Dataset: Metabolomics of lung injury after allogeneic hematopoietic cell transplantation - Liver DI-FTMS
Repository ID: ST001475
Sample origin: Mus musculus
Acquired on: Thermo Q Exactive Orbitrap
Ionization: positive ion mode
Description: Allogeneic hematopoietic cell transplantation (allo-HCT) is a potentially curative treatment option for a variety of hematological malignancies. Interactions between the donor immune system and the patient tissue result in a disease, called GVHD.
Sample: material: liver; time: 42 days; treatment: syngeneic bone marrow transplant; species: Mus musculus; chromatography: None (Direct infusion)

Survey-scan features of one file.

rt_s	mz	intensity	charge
278	885.831	1.0e7	-
278	892.854	6.4e6	-
278	912.850	3.2e6	-
278	917.866	2.3e6	-
278	921.773	2.1e6	-
278	865.831	1.9e6	-
278	901.885	1.4e6	1
278	946.785	1.0e6	-
278	795.639	6.6e5	-
278	931.843	6.4e5	-
278	848.648	6.3e5	-
278	834.572	5.8e5	-
284	922.786	2.1e6	-
284	824.647	1.4e6	-
284	770.559	1.1e6	-
284	929.826	9.6e5	-
284	681.651	6.8e5	-
294	871.848	6.8e5	-
300	786.601	1.8e7	-
300	807.573	1.5e7	-
300	910.843	3.6e6	-
300	917.863	2.2e6	-
300	865.830	1.9e6	-
300	800.647	1.8e6	-
300	797.637	1.5e6	-
300	951.805	1.0e6	-
300	790.538	8.8e5	-
300	774.556	7.3e5	-
305	834.600	7.6e6	-
305	848.769	3.3e6	-
305	871.758	2.6e6	-
305	864.824	2.1e6	-
305	946.785	1.1e6	-
305	934.824	5.9e5	-
310	173.449	1.0e6	-
321	849.771	2.4e6	-
321	797.637	1.5e6	-
321	792.553	9.9e5	-
321	742.538	6.6e5	-
321	790.623	6.2e5	-
